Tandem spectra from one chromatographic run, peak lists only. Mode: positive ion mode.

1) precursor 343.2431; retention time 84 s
Top: 183.0995. High: 163.0754. Mid: 105.0346	184.1032. Low: 139.8963	151.0725	164.0770	180.0914	181.0802	182.9312	214.0666	219.1496	222.0584	259.0892	287.1407	298.0750	327.1668	328.3534.

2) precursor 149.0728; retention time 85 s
Top: 105.0351. High: 115.0246	118.0424	130.0572	132.0004	139.0627. Mid: 106.0337	112.1491	113.9625	122.0178	147.0381.

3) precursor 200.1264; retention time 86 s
Top: 107.0495. High: 158.9641	171.0866. Mid: 93.0547	94.0675	98.9690	106.9920	108.0580	110.9731	125.0587	130.9249	131.9804	133.9936	141.1290	152.9602	156.9674	157.9558	165.0453	174.9684	181.0163	181.0560	183.0686	183.0981	193.0722.

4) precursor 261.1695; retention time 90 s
Top: 132.1024. High: 130.0496	198.1109	244.1167. Mid: 86.0937	98.9788	126.1036	143.1069	152.1049	199.1148	200.0744	243.1347	245.0725	245.1198. Low: 114.0562	117.1561	125.0919	127.0543	131.0522	132.9047	134.1040	142.0492	145.0149	159.0893	170.0638	200.1166	201.0459	202.0847.

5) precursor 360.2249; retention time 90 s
Top: 163.0746. High: 105.0319	343.1494. Mid: 130.0458	164.0804	183.0965	189.0648	189.7873	197.0820	200.2432	203.1092	206.9699	221.0373	232.0700	233.1595	250.0815	281.0112	298.1332	313.1911	326.0012	328.9372	331.0972	340.1324	341.2205	344.1523. Low: 221.1230	345.1626.

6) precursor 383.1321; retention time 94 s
Top: 181.0844	223.0979	381.1095. High: 98.9729	105.0369	127.0342	179.0766	182.0825	185.0406	187.0064	221.0522	225.1116	239.0408	253.1170	255.0363	263.0396	266.0796	294.8467	295.1882	311.1678	312.1295	328.2130	367.0722	381.1934.

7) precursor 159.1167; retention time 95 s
Top: 97.0647	141.0903. Mid: 97.9692	98.0660	106.8933	109.0357	111.0778	116.9777	123.0801	124.0886	128.9451	142.0962.

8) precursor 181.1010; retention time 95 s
Top: 97.9696. High: 89.8641	95.9735	97.9962	100.0360	102.0466	105.0695	123.0435	125.1343	141.0874	147.0453	157.0023	161.0516	163.0791	165.0877	166.0993	179.1130. Mid: 91.0327	98.9354	112.9655	113.9609	125.0565	137.0931	139.9810	141.9605	159.9911	173.9362.

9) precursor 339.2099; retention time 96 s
Top: 181.0835	337.1058. Mid: 124.0468	136.0753	163.0944	173.9310	182.0871	183.0981	300.7001	311.1819	319.0634. Low: 136.0475	163.0741	203.1066	249.2586	250.0848	308.1832	320.0692	321.0606	321.1128	322.2129	323.0750.

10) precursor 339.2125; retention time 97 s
Top: 337.1036. Mid: 181.0841	183.0994. Low: 97.0341	140.0445	160.1068	182.0872	209.0405	219.0495	251.0542	257.0120	265.0266	281.1781	299.0061	318.1654	321.1036	336.0690	337.1980.

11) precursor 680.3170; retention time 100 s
Top: 365.1354. High: 337.1060	366.1402. Mid: 127.0051	128.9982	165.0477	184.1002	191.1099	229.0771	231.0694	268.0518	301.1207	306.9626	319.9908	338.1091	378.1253	408.9005	468.0729	468.1114	498.1187	512.1730	589.6226	599.5617	622.6328	630.5912	648.1879	658.9182	675.6775.

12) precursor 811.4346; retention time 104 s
Top: 110.0707. High: 183.1131	239.1107	267.1012. Mid: 111.0768	143.0891	152.0761	153.0682	171.0766	211.1127	221.1074	229.1060	249.0936	258.1096	298.1378	328.3462	360.1287	377.1498	383.1839	394.9177	417.3631	495.5217	514.2495	605.1542	628.4462	642.4198	662.5777	716.7203.

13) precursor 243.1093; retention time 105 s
Top: 155.0698. High: 140.0463	165.0543	181.0503	193.0497	195.0649	207.0638	225.0740. Mid: 107.0496	109.0658	110.0357	125.0244	137.0609	138.0587	139.1143	141.0558	152.0419	153.0669	155.1220	156.0752	163.0370	174.0805	179.1405	183.0658	184.0518	197.0823	238.0704	241.1324.

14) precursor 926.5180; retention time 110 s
Top: 922.0105	923.0128. Mid: 924.0248. Low: 216.1002	241.1482	247.9356	256.9547	337.0832	368.2046	458.0781	462.9894	464.1281	476.1432	487.1131	550.9307	567.5472	607.2205	663.3000	671.4672	684.3577	692.3443	705.5753	721.2472	739.0034	744.8417	793.6403	798.6616	917.8929.

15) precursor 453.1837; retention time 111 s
Top: 291.0854. High: 123.0467	139.0376. Mid: 108.0538	119.0512	120.0847	123.9007	124.0490	127.0432	133.0240	140.0438	145.0916	161.0598	162.0726	165.0478	176.0667	197.0152	204.1478	225.1148	228.1080	253.1062	255.1157	267.0080	292.0917	333.0432	439.9284	444.1506	450.1926.

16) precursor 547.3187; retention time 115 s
Top: 337.1035. Mid: 110.0733	129.0990	156.0787	159.1094	211.1095	216.1352	231.1252	253.0650	284.1714	303.1633	321.1407	338.1131	354.6684	366.1394	389.1512	407.1597	408.0807	413.1331	424.7109	426.3639	437.5294	442.1288	463.4897	466.9893	522.5976	538.7014	545.2638.

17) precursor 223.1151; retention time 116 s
Top: 105.0328	115.0523	116.0762	133.0676	139.0064	145.0964	158.0553	197.1255	200.0520	205.0800	209.0950. High: 97.9647	131.9986	141.9572	165.0528	182.9796	203.0611	205.9814	221.0772.

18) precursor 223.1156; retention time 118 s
Top: 141.9601	151.0741	205.0744	221.0747. High: 105.0348	107.0886	121.0982	134.0948	137.1357	142.9631	143.0896	145.1012	156.1041	159.8979	165.1261	167.0770	167.1104	168.0190	168.1143	171.1208	175.0577	179.1511	180.0384	189.1335	191.0770	193.0057	207.1386	221.1586.

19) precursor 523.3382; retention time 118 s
Top: 129.1029	303.0825. High: 226.1596	345.0142	408.2212	514.9306. Mid: 99.0797	130.0867	130.1071	136.0753	140.0398	143.0796	150.0600	157.1068	165.0656	220.1544	223.0934	261.0504	280.1268	338.1062	365.1297	402.7082	420.2440	432.0278	435.1246	436.6523	508.7768	517.2162.

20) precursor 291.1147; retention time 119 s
Top: 123.0433	139.0386. High: 165.0537. Mid: 109.0543	115.0522	137.0605	140.0428	141.0392	147.0436	151.0380	161.0582	163.0358	166.0589	169.0505	170.9933	181.0484	207.0643	240.0439	249.0769	273.0801	281.0355	289.1293. Low: 105.0694	124.0488	127.0399	164.0835	170.0690	257.0756.

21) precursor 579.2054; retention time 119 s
Top: 289.0704	291.0869	409.0900	427.1001. High: 123.0407	127.0404	139.0376	163.0362	247.0629	255.0594	257.0425	271.0590	275.0552	287.0561	337.1000	411.1016	428.1055	435.1072. Mid: 135.0422	147.0403	191.0299	259.0571	263.1184	290.0735	301.0667	303.0889	429.0924	453.1223.

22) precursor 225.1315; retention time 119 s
Top: 223.0937. Mid: 105.0368	105.0694	110.0366	112.0101	113.0943	121.0658	139.0406	143.0511	146.0704	149.0217	149.1018	151.0398	155.0204	160.0614	167.0641	168.1401	169.0799	177.0907	179.1097	183.0307	189.7901	192.0326	195.0636	201.1221	204.0284	206.0870	207.0958.

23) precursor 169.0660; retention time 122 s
Top: 141.0545. High: 109.0281	111.0083. Mid: 83.9209	92.0583	93.0316	98.9550	101.0547	109.0667	110.0328	111.0441	112.0079	112.0584	112.9907	115.0478	121.0641	125.0897	126.0318	130.0276	137.0231	141.0910	142.0551	142.1440	144.1029	151.0393	151.1066	154.0267	166.9792.

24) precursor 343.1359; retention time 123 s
Top: 163.0746. High: 105.0325	181.0480. Mid: 109.0273	110.0407	114.0521	116.0687	123.0459	140.0477	155.0705	164.0746	165.0578	169.0385	171.0978	173.1005	180.7780	182.0543	193.0520	211.0574	217.0558	243.1435	251.0949	280.0554	282.0053	282.1456	311.0132	325.1009	327.3200.

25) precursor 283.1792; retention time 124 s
Top: 123.0588	251.0855	265.1392	281.1423. High: 106.0397	109.0678	117.0916	133.0285	151.1433	162.9927	165.0911	177.1817	180.1797	200.1335	217.0499	217.1847	221.0137	223.0253	238.0211	242.0875	246.1416	247.0564	249.0418	249.0983	252.1674	253.0807	259.0489	266.2189.

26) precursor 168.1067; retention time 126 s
Top: 149.1173. High: 131.1061. Mid: 94.0373	111.0096	117.0918	129.0184	139.0748	141.0554	150.1179. Low: 87.9741	95.9851	106.8932	108.0144	112.0493	118.0936	121.0624	123.0464	123.0831	124.0180	127.0724	132.0580	132.1073	139.0368	142.0587	149.9650	151.1212	158.0953	159.0843.

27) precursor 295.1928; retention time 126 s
Top: 149.1171. High: 117.0902	131.1064	136.0757	150.0768. Mid: 91.0554	99.0461	108.0426	115.0509	117.0658	119.0468	121.0620	129.0275	151.0802	160.0815	167.1361	192.0869	196.0924	199.0801	225.0431	225.0856	231.1086	239.2559	250.1381	250.1664	257.2484	277.1018	278.1388.

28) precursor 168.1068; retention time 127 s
Top: 149.1170. Mid: 94.0354	117.0906	131.1057	132.0595	143.1084	150.1172	151.0365. Low: 104.0244	109.0667	115.0053	115.0651	118.0931	121.0509	121.0992	124.0423	125.9866	126.0344	132.1075	134.0533	146.0415	146.0703	151.0762	151.1311	153.0929	165.0655	166.0613	166.0966.

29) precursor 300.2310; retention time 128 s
Top: 137.0594. High: 94.0417	122.0359	283.1751. Mid: 109.0709	115.0523	129.0975	139.0837	149.0573	152.0598	153.0691	157.1309	159.0492	171.1207	175.0734	181.0616	217.0939	239.0160	241.0870	247.0439	255.1536	256.0946	257.2464	267.0663	271.1467	272.0085	272.1036	273.1104.

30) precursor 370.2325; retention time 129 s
Top: 223.0954	324.1893. High: 78.9177	91.0460	95.0659	110.0708	112.9950	119.1272	133.1020	167.0642	171.0981	193.1300	203.0838	203.9830	210.0795	217.0881	222.1058	224.1021	225.1834	234.0987	235.0976	238.0672	241.0459	255.1219	287.0598	325.1927	327.1978	365.7248.

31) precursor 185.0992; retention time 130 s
Top: 153.0553. High: 125.0601	154.0618. Mid: 110.0361	111.0445	155.0662	170.0560. Low: 95.0125	97.9689	107.0105	112.0207	121.0344	123.0081	123.0809	126.0631	127.0392	138.0290	139.0374	142.0625	151.0383	154.0934	155.0336	157.0863	157.9854	166.0916	167.1040	169.0557	183.0525.

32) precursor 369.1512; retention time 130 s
Top: 110.0672	121.0358	145.0533	168.0989	171.0974	173.1111	185.0745	263.0782	280.0956. High: 110.0867	126.0590	133.0630	146.0584	165.9737	191.0522	201.0827	223.0923	236.1567	237.1723	241.0493	278.0826	289.1151	296.1079	307.1613	311.0555	319.6993	335.1838	366.1379.

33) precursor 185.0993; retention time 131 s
Top: 153.0547. High: 125.0597	154.0614. Mid: 110.0354	111.0432	127.0394	155.0672	170.0582. Low: 94.0379	95.0131	95.0854	96.0203	97.0655	99.0454	109.0299	109.0618	123.0439	126.0638	137.0956	138.0292	139.0384	141.0910	141.9584	157.0842	165.0918	167.1054	169.0448	183.0950.

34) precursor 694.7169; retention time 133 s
Top: 110.0742	159.0748	167.0847	216.1567	316.7907	457.8566	550.2538	550.5850	559.9226	610.9495	649.2666	688.7543	688.8117. High: 130.0867	208.0957	215.0958	250.0753	308.1517	312.0241	324.1765	358.1971	413.1736	428.9420	546.2407	550.7576	568.2813	627.0861	669.6389.

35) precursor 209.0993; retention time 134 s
Top: 149.0594	178.0616	194.0555. High: 105.0351	107.0482	151.0740	158.9940	166.0622	181.0856	195.0602	207.0614. Mid: 106.0315	111.0840	117.0356	117.9516	123.1051	129.0523	129.0681	133.0606	135.0381	140.9636	147.0042	149.0970	153.0910	182.0555	182.0904	192.1009	207.1396.

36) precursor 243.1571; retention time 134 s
Top: 197.1284. High: 132.1021. Mid: 95.0911	132.0282	133.1042	141.0648	145.0580	153.0265	157.0171	157.1217	172.9855	187.0444	198.1333	226.0404	241.1448. Low: 89.0403	94.0643	121.0642	134.1081	139.0735	148.0862	149.0993	153.0855	157.1043	183.1356	185.1295	203.0412	205.0777.

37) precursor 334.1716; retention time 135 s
Top: 149.0595. High: 137.0581	167.0708. Mid: 105.0332	122.0353	130.0435	132.0785	141.0887	146.0607	150.0650	151.0675	153.0546	153.0904	159.0918	173.1110	180.0570	183.1087	204.0603	207.0614	212.0813	219.1494	227.1011	232.0708	247.0064	271.0958	277.0787	301.1065	317.1693.

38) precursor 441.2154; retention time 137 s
Top: 233.0807	246.1198	253.1029	259.1392	267.1216	289.0643	292.2032	394.9849	399.1291	401.1855. High: 108.0806	112.0711	151.0374	165.0528	167.0950	184.1029	207.1387	224.1046	228.1019	271.0879	272.1627	272.8257	290.0455	366.0785	375.1117	433.1898	438.1534	438.6780.

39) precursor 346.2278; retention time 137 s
Top: 327.2001. High: 133.0856. Mid: 105.0356	106.0336	125.0602	149.0575	153.0549	163.0730	164.0788	177.1116	185.0854	187.1078	189.0758	199.0857	211.0703	215.1036	221.1406	225.1058	239.1518	245.0915	247.1290	253.0821	274.0784	283.1703	306.1688	309.1987	311.1149	328.2044.

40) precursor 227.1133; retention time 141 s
Top: 155.0701	181.0494. High: 123.0065	140.0459	169.1215	209.0799. Mid: 95.0490	96.0202	99.0435	107.0516	109.0624	110.0343	114.0458	123.0405	134.0511	135.0797	151.1118	153.0891	156.0699	167.0703	171.1104	181.0886	182.0569	182.0878	186.9548	193.1201	210.0804	211.1322.

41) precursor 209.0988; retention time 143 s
Top: 95.0842	149.0605	149.0975	207.0979	207.1369. High: 105.0647	108.0902	109.1001	111.0799	115.0502	119.0491	119.0853	121.0633	121.1015	123.0854	135.1154	138.0446	146.9778	150.0576	153.0561	165.1258	167.1084	168.0036	179.0021	179.1369	190.1272	191.0898	193.0445.

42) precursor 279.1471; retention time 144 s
Top: 120.0815. High: 103.0549. Mid: 91.0555	104.0643	130.0550	145.0988	150.0649	151.1116	156.0843	158.9967	168.0423	183.0927	184.1537	207.1417	209.0031	216.1342	222.0793	225.1427	230.1154	236.9672	237.1111	239.0131	249.0953	261.0665	263.0860	269.1175	270.1427	277.1080.

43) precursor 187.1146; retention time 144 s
Top: 123.0802. High: 141.0894	151.0765. Mid: 91.0536	95.0861	96.0884	101.0228	103.0554	105.0689	106.0726	109.0635	113.0627	116.0634	118.0727	121.1015	122.9773	124.0848	127.0791	135.0844	139.0627	147.0815	152.0774	161.1324	166.0276	166.0597	169.0839	170.0863	171.1156.

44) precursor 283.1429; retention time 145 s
Top: 281.1368. Mid: 99.0817	109.1021	135.0396	136.0740	139.1143	150.9870	151.0188	155.0600	155.0897	165.0605	181.0537	183.1115	184.0436	189.1224	195.1006	196.0711	206.0500	209.0817	210.1256	211.0888	214.9548	237.1570	239.1545	241.0894	263.0718	265.1426	265.2596.

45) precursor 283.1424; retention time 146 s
Top: 265.1406. High: 281.1364. Mid: 93.0700	99.0441	107.0475	119.0447	123.0456	123.0822	124.0689	125.0991	157.0944	168.0834	175.1155	177.0918	181.0402	193.0554	205.1262	207.1022	211.1161	224.1284	228.2400	233.1232	236.0925	245.0230	249.1559	259.0752	267.0989	269.0978.

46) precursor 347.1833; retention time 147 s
Top: 175.0754. High: 167.0708	181.0851	301.1103	303.1190	329.1399. Mid: 115.0566	123.0418	128.0594	137.0575	138.0667	147.0462	149.0570	151.0755	157.0649	176.0794	179.0744	205.0607	211.0741	212.0789	253.0847	269.1125	271.0928	293.1149	297.1106	312.1349	317.1385	330.1345.

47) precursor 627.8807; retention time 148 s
Top: 283.1504. High: 187.1105	352.1622	354.6936	365.1339	467.1841	480.2115. Mid: 110.0711	221.0699	226.1661	253.0948	284.1532	323.1449	325.1582	333.6852	337.1045	337.1945	367.1762	368.2006	390.2250	399.1451	447.2400	461.7385	496.2701	499.1700	529.3025	541.6406	595.2727.

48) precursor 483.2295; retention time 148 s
Top: 196.0785	271.0617	281.1319	283.1535	331.0811	468.8517. High: 125.0253	133.0699	145.9911	147.1249	151.0358	172.9699	187.0690	191.0660	194.9720	203.0300	217.0618	235.1129	265.1754	285.0690	304.0865	313.1458	319.0916	351.2207	414.1442	433.8647	462.2578	481.2109.

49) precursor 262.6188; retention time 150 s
Top: 261.1099. High: 193.0596	244.1515. Mid: 121.0642	125.0934	133.1007	135.0813	145.0652	146.0727	153.0941	155.0599	157.0843	167.0795	167.1000	170.1179	175.0722	181.1198	185.0834	187.0634	193.0873	195.1023	203.0709	208.1299	218.0206	225.0490	227.1281	247.1296	251.0806.

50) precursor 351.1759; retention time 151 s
Top: 122.0419	129.0907	143.1105	155.1094	217.1425	234.1777	349.1203	349.1666	349.2340. High: 110.0595	115.0501	120.0469	130.0821	144.1017	151.0431	165.0195	183.0818	194.0900	199.1193	205.1147	212.0957	218.1381	220.1101	236.0955	237.0466	281.1812	314.1630	316.1609.

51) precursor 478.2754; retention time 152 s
Top: 107.0493	133.0501. High: 115.0388	149.0568	149.0943	215.1058	245.1186	250.0767	263.1271	275.1263	295.1019. Mid: 97.0292	150.0749	150.0969	164.0637	173.0940	191.1059	201.0072	203.0734	205.0747	209.1176	219.0158	233.1186	257.1147	277.0929	293.1354	329.1603	337.1000.

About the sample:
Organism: Homo sapiens
Instrument: maXis
This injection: material: skin swab
Project: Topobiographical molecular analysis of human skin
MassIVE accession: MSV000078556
